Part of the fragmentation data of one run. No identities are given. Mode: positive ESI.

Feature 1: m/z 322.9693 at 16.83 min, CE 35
261.0096,999;304.9168,882;276.8870,379;232.8767,346;286.8955,298
278.9479,115;278.0708,35

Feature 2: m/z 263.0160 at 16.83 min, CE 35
245.1438,999;216.9880,781;148.9610,473;235.0560,181;203.1606,101
227.0811,83;189.0381,79;207.1359,77;146.0752,75;172.9896,72
206.0861,71;219.0677,62;220.9817,59;202.0013,54;177.1204,53
169.0000,52;247.0081,48;122.8858,37;246.2282,36;148.0163,35
234.2027,35;248.1537,35

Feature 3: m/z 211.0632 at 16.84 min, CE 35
192.9885,999;193.9642,147;104.9220,134;120.8844,38;122.9808,38
138.8531,32

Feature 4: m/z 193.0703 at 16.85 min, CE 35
146.9198,999;156.9157,483;174.9035,372;128.9421,77;163.0819,42

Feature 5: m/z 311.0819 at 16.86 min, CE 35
180.9379,999;162.9973,252;235.0514,163;293.0717,163;119.0746,46
144.9512,32

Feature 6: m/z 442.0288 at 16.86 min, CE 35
307.9485,999;424.1179,273;307.1847,203;413.4492,164;335.8264,116
385.9519,113;236.9267,97;306.3090,77;368.7282,71;410.3795,68
146.1750,66;291.2814,57;396.4523,55;249.1869,50;285.1388,49
338.1384,45;328.8840,45;424.9962,41;187.0821,35

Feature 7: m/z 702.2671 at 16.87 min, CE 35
446.3431,999;535.4440,265;605.0335,240;684.2158,193

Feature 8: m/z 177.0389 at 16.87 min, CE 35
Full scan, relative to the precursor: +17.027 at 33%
140.9640,999;158.9296,137;129.0072,75;94.9919,53;149.0352,44

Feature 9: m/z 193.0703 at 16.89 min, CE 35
146.8288,999;156.8389,429;174.9971,308;164.9359,93;128.9810,62
163.0203,32

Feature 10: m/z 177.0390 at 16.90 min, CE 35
140.9114,999;158.8797,131;128.9330,65;94.9507,51;148.8920,43

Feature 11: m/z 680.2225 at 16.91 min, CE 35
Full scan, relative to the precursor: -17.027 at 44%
472.7641,999;364.8922,672;339.1336,633;661.8510,600;518.0616,505
662.7949,501;644.6862,467;347.1125,410;454.0845,263;419.1797,247
471.1693,245;495.8240,228;496.7176,222;305.2285,217;334.8870,202
280.7460,146;455.4218,121;340.3573,120;510.8878,99;530.8412,97
460.7687,97;376.8392,86

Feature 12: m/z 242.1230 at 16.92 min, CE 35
224.0532,999;224.9948,625;182.8756,204;206.8611,106;196.0751,91
177.0527,83;197.2101,81;188.9731,33;151.9592,30

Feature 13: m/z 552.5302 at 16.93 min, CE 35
381.2662,999;454.2276,872;269.9329,778;286.0350,672;533.6998,567
245.9877,424;377.9568,398;517.1929,384;417.9557,343;520.8290,340
535.0466,331;240.1771,327;377.0828,304;515.3935,304;360.2747,272
363.0568,261;271.2667,245;400.1119,244;263.1742,225;480.1733,224
511.2421,209;493.1983,164

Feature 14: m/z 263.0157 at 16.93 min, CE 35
217.0638,999;245.0815,997;234.9699,274;149.0758,250;244.2115,190
206.0925,176;226.8905,162;172.9322,110;176.9423,110;190.8409,100
203.1160,90;189.0575,80;165.0948,75;185.1222,74;233.2274,72
221.1165,65;253.9685,58;198.9177,58;151.0336,56;170.1285,46
234.1575,45;131.1108,44

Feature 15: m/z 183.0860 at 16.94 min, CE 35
165.9655,999;142.9514,338;161.1333,196;147.9905,165;155.8153,126
141.8957,117;139.8906,91;125.0486,61;101.9836,47;127.9196,47
129.8805,42;123.9635,39;153.9497,36;138.0280,34

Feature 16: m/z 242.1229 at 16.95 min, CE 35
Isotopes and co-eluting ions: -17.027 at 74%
224.0443,999;224.9540,859;183.0627,366;197.0997,281;177.0480,222
196.0684,130;188.9639,110;145.0476,63;129.0349,51;200.9987,50
85.0906,49;128.0322,45;168.0133,39

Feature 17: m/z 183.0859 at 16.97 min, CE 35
166.0184,999;148.0291,233;143.0100,222;161.0272,212;140.0063,107
155.9617,83;141.8782,55;106.0832,39

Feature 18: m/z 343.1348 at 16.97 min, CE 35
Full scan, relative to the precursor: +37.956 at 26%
118.9785,999;314.3650,260;325.1519,247;297.0243,165;324.2266,120
289.1896,94;315.3600,71;181.0840,56;201.1953,52;219.0371,45
224.9713,44;124.9974,40;282.2813,38;220.8389,37;259.1265,36
173.0861,34

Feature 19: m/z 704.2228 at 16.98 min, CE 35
219.0438,999;364.8551,728;286.8430,685;347.0042,616;450.8582,375
502.9548,318;503.9431,277;520.8756,204;569.2914,156;551.8980,149
260.9855,133;487.0193,118;222.7564,118;375.4344,110;329.0708,110
504.5488,102;513.9237,87;569.9175,79;615.0086,79;415.0714,79
290.2978,79

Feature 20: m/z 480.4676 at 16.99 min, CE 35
462.0550,999;273.9590,686;317.9245,546;374.7837,539;345.8393,524
462.7669,475;397.3486,365;433.9392,363;389.8577,339;381.9879,289
388.0322,255;210.1217,238;211.0897,172

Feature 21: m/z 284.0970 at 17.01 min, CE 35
248.8864,999;266.1420,514;248.2308,490;270.0919,482;104.8457,257
247.2585,254;231.1880,174;94.9637,172;149.0753,162;135.1188,159
109.0831,146;239.0053,126;123.1504,64;136.1371,64;96.8638,61
126.9464,58;239.9941,52;166.9218,47;243.1084,46;120.9223,46
137.0962,45;80.9649,43

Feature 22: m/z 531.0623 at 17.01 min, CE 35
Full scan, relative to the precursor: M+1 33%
396.9991,999;277.0192,253;368.9956,233;306.9426,201;413.1221,169
395.0226,82;308.9492,67;376.7252,64;351.0887,53;337.1807,48
289.0045,34;359.1002,32;248.9786,30

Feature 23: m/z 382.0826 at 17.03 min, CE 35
364.1286,999;320.1306,480;202.0750,211;345.9288,147;180.1951,116
253.0547,107;252.1538,96;341.1367,71;218.9936,63;319.0344,58
303.2990,56;283.1772,55;347.2191,55;336.2023,52;247.1036,48
292.0847,48;201.0251,47;247.9908,44;131.0885,42;234.1132,35
131.8569,31

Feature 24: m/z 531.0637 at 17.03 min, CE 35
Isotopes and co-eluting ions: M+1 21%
396.9431,999;306.8721,264;277.1045,223;413.0005,193;369.0142,185
336.7473,136;394.9079,83;351.0696,62;308.8745,38;376.2208,34
377.0839,34;288.9911,33

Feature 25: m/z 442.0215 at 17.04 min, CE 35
307.9792,999;307.0637,337;424.0429,213;375.1830,165;406.1188,109
425.1592,101;322.3288,90;395.8584,63;323.3156,46;383.2774,45
386.1801,44;378.0731,41;367.8681,37;335.2998,36;302.0542,30

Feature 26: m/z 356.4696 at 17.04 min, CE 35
314.9834,999;339.3568,378;333.0495,308;311.0791,308;224.1643,256
296.7388,225;293.2634,220;329.1152,209;240.1425,175;328.2856,158
156.9833,156;291.8640,151;342.1338,142;193.9908,140;254.8432,136
177.2170,130;182.0996,128;250.9637,118;280.2337,96;149.0048,95
118.8439,95;272.1906,85

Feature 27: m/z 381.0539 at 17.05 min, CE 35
362.9587,999;318.9948,581;219.0366,331;200.9337,279;291.0900,270
345.0555,198;275.0181,156;335.1353,115;247.0427,111;321.1408,71
265.1230,66;337.1196,62;130.9780,41

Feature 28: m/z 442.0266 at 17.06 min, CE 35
307.0118,999;423.7524,937;308.0219,728;367.7739,533;336.2075,218
398.3942,214;269.1945,205;205.0682,191;396.2199,191;152.0835,156
259.2914,146;349.8569,141;313.1605,137;400.8295,110;277.9794,110

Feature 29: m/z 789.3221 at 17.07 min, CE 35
646.8679,999;446.8295,418;606.9736,337;535.2584,335;597.0566,332
310.9294,212

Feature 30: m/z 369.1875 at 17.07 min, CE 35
188.9875,999;308.9871,849;171.0210,437;119.0060,393;278.9221,297
351.1048,280;248.9509,232;181.0471,185;261.0585,105;307.0725,100
234.9330,94;327.2353,85;239.1224,80;163.0428,78;143.0780,73
322.8649,71;221.1453,63;293.0025,61;333.0659,51;207.1040,51
341.2911,38;116.9416,36

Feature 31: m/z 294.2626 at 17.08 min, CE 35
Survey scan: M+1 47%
249.0907,999;248.0606,360;275.9220,176;204.0030,110;177.0866,43
172.9845,43;206.1618,35;203.0494,32;177.9445,32

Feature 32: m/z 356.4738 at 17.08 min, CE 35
338.2826,999;176.9712,392;339.1984,320;311.2966,311;314.9631,225
293.1740,164;133.1351,123;119.1428,119;295.0583,78;342.0949,73
226.8819,67;312.0638,65;328.3062,64;297.1561,58;283.2200,55
162.9229,51;195.9542,45;132.1050,41;265.2290,41;340.0754,38
285.8785,35;116.9502,33

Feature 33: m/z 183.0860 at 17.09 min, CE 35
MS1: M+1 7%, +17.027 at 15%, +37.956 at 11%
164.9805,999;146.9477,638;129.0151,111;141.9247,88;111.0280,32

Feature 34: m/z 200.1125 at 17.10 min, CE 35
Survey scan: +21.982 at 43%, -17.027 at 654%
182.0236,999;182.9540,870;154.1008,185;158.9513,126;111.9729,116
80.9968,102;191.2343,89;114.0769,88;83.9044,84;101.0910,83
107.9949,66;101.8825,62;70.0390,59;82.0122,55;176.0835,52
98.0577,49;109.9442,44;156.0824,43;169.9258,42;82.9010,38
134.0537,38;126.9858,38

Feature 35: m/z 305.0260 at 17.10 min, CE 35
287.1436,999;143.0572,479;203.0840,442;259.1537,282;269.1219,239
243.1155,192;277.2155,159;286.2458,150;215.0110,116;261.0203,109
234.0718,82;157.1419,78;148.9982,73;150.9982,60;275.0849,59
244.2424,58;241.0883,57;125.0435,57;245.1699,56;223.1146,51
208.7706,46;195.0592,45

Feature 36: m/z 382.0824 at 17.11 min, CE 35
363.9410,999;338.0970,302;291.8504,196;346.0264,184;320.2531,184
337.2280,155;364.9427,150;291.0722,147;202.0821,133;252.0063,120
200.8107,117;265.9056,102;331.3310,97;218.9356,63;297.2380,61
252.9229,59;322.9819,45;311.2307,43;312.0112,42;265.0443,42
247.1281,42;273.2575,39

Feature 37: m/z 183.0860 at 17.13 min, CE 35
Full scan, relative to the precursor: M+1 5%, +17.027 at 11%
164.9453,999;146.9716,598;129.0016,114;141.9076,83

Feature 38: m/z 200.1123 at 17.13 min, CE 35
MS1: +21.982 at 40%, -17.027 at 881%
183.1013,999;182.0370,799;171.9643,225;154.0026,197;111.1353,171
83.9291,146;169.9780,128;115.9818,125;69.0838,120;164.1866,110
83.0351,108;190.9938,99;154.8346,91;158.9828,88;93.9037,84
88.0316,82;180.1186,80;100.1347,69;114.0662,65;80.9147,63
141.9381,60;102.0809,47

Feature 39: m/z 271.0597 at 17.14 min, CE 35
202.9849,999;229.9103,447;253.2743,439;152.9068,338;229.0509,107
176.9991,96;224.9727,92;211.0563,82;243.2529,73;197.0806,62
146.9666,53;215.1501,45;235.1344,45;145.1073,44;223.1866,41
175.2125,33

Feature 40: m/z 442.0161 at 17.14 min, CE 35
307.3280,999;308.1136,579;423.3149,534;406.0888,348;424.3537,347
322.1018,269;277.1314,207;350.9557,190;208.9043,161;321.1011,139
350.1892,122;315.1828,121;425.1757,121;367.8168,121;335.2419,106
249.9780,100;382.2716,89;414.3456,77;297.1707,72;292.1229,68
354.2006,65;191.1059,48

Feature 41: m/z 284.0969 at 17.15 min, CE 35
249.0073,999;230.8443,473;266.1563,371;248.3000,358;265.3271,277
105.0050,232;270.0671,185;109.1491,99;126.9449,94;95.1009,89
239.1561,76;177.0170,62;135.0092,59;163.1389,58;166.8854,55
96.9073,51;123.1110,44;144.9550,42;149.0400,37;86.9235,36
120.9623,35;268.0738,34

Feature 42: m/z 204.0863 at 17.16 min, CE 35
168.0376,999;185.9909,845;59.9902,840;145.0378,697;113.9251,668
125.9718,548;138.0204,283;155.8811,269;186.9650,240;95.9358,223
143.9403,205;84.9179,194;126.9733,155;163.0389,145;161.9375,143
150.0713,113;133.0570,84;122.0252,68;96.9877,58;148.0463,57
158.0029,46;147.0520,46

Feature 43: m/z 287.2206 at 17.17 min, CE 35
125.0156,999;203.0708,250;269.1371,198;241.0705,123;224.9990,70
174.9573,52;189.0685,37;259.0575,36;198.1314,35;227.2385,30

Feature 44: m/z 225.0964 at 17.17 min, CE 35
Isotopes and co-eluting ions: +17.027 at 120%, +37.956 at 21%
207.0761,999;208.9354,433;179.0194,135;183.9036,123;165.0685,118
189.1606,102;197.1356,100;104.8819,82;147.0044,80;183.0841,68
211.1485,51;126.9899,42;163.0991,41;123.0453,40;87.0780,38
181.1649,37;149.0414,34;151.0686,30

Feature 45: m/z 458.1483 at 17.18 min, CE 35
413.0083,999;394.9914,518;376.9833,229;358.8729,176;376.0864,103
439.9005,92;206.9308,51;324.1200,47;320.3239,41;380.8900,36
328.1916,32;361.9900,32

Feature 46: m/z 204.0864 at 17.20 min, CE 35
168.0001,999;59.9158,913;186.0037,846;145.0063,794;113.9781,651
126.0777,492;137.9240,311;187.1530,284;155.9916,261;144.0061,257
95.8578,186;161.9685,174;84.9772,155;162.9220,152;147.0965,95
126.9270,95;150.0086,93;157.9836,70;97.0435,53;84.0176,51
108.0031,46;176.0640,44

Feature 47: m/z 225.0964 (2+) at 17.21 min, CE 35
207.0675,999;209.1000,382;196.9912,165;184.0616,155;179.1263,147
188.9735,139;104.9743,110;163.0413,85;208.1662,81;147.0948,80
165.0649,80;127.0546,61;181.0826,49;151.1169,46;168.9507,44
204.1720,44;136.9931,43;182.9105,40;193.0465,38;194.9869,36
97.1770,35;141.0296,35

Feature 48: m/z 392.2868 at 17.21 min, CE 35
148.9292,999;149.9337,458;167.0343,201;373.9330,174;167.9379,117
260.8717,115;310.2104,61;280.2597,57;275.7856,45;329.1376,42
281.7119,36;351.0222,31

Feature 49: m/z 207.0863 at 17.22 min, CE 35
188.9582,999;170.9707,535;151.0143,356;133.0424,172;145.0203,163
161.0213,114;118.9413,97;88.9341,81;178.9787,61;128.9839,54
146.9407,49

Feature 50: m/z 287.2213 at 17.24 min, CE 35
124.9882,999;203.1266,193;268.9041,164;241.0865,71;224.9979,64
206.0216,42

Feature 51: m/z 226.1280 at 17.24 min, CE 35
208.8475,999;208.0145,688;190.9794,202;162.9076,91;180.1228,48
184.9835,39;210.0330,36

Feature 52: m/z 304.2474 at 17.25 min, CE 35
287.0927,999;286.1296,879;215.9218,399;263.0630,381;237.1111,212
198.9390,165;202.9106,156;241.8710,137;244.7928,132;260.2135,122
142.0171,116;254.2363,115;230.2236,105;240.8027,91;154.0626,83
144.8708,69;259.1459,67;126.9634,64;274.2356,64;251.0973,58
256.1876,55;155.8274,53

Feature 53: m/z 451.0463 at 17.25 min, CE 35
391.1918,999;433.2748,942;307.2531,444;404.8819,349;316.8777,279
156.8845,243;353.0808,203;358.9585,147;130.9087,137;389.1537,122
337.3299,116;319.0291,115;301.1976,110;407.0914,102;244.9726,90
431.1681,88;355.0424,88;247.1124,75;371.7993,71;387.3024,69
268.0785,67;129.0873,62

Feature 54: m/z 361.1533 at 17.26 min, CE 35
325.9719,999;343.2000,720;343.9861,622;324.7761,608;342.3806,285
314.8242,251;199.0898,170;307.6747,150;317.1313,143;270.9254,129
278.0767,124;231.1376,123;319.3279,120;268.9611,104;181.0624,81
308.2946,76;293.9503,75;301.1147,75;289.9548,72;298.8676,69
211.1849,63;229.9013,62

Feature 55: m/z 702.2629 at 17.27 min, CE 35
684.3710,999;536.2720,401;510.2535,310;496.0728,225;434.4855,141
338.2184,141

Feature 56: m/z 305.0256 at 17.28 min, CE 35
287.1972,999;142.9865,498;203.1009,405;259.1490,254;124.9984,241
243.1306,177;269.1372,144;123.0262,72;189.0987,61;245.0278,59
263.1414,58;246.2845,52;181.1081,49;249.0724,48;256.9518,46
247.1712,45;163.1316,42;165.0993,42;211.1836,42;261.2939,41
215.1068,40;274.9333,40

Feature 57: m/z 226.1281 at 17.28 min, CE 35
208.9169,999;208.0362,570;190.7860,221;162.8488,77;180.1483,33

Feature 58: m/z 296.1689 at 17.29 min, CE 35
278.2549,999;279.0369,968;251.0293,339;221.1500,134;250.0412,129
236.1033,69;205.9960,64;267.9009,60;207.9974,51;179.9385,46
254.8790,41;194.0323,34;281.1495,34;178.2058,33;117.1297,30

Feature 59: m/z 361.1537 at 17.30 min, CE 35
325.8544,999;325.0022,723;343.9446,659;343.1354,598;199.1800,300
324.1647,246;270.9028,191;314.8634,175;231.2003,143;307.0529,115
277.0034,108;126.8866,102;341.0723,90;300.9360,88;317.0653,76
281.0440,69;226.8057,68;293.7924,67;221.1815,56;237.0105,50
181.0942,43;299.1426,43

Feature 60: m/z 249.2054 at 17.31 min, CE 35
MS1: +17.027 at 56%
172.9748,999;231.0253,462;114.9005,357;87.0118,140;203.0474,126
175.0383,105;151.0569,82;100.9561,81;189.2266,54;204.8599,49
193.1769,36;207.1620,30

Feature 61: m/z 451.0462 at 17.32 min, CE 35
433.0907,999;391.0900,989;289.0222,595;353.1049,544;316.9821,494
157.1211,340;431.9518,245;245.2843,225;334.7433,218;404.9955,195
436.7079,162;322.2715,128;384.9126,118;376.9417,108;309.8777,96
307.0681,95;369.9825,87;154.9481,87;359.0557,82;320.8287,76
269.2525,70;275.2006,66

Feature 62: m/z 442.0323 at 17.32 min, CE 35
308.0682,999;423.9591,712;205.0657,458;406.1690,391;374.7187,366
379.7979,322;372.1845,311;306.9494,279;423.0959,265;396.2127,250
267.1265,242;280.2037,228;285.3126,211;238.1116,194;315.2882,182
170.8814,176;250.2030,150;368.7345,135;396.9686,133;262.0484,130
323.9782,126;277.1169,78

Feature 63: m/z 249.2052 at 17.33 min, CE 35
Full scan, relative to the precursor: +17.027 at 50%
173.0051,999;231.1495,314;114.9906,215;116.9762,117;87.0484,99
151.0614,97;174.8469,71;221.1198,53;203.1508,51;101.0715,42
189.0060,36

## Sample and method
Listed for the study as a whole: Petroselinum crispum, blank sample
Acquired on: LTQ-FT (Thermo Fisher Scientific)
This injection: organism: Petroselinum crispum; tissue: shoot; cultivar: Paramount
Project: LC-MS analysis of parsley
Repository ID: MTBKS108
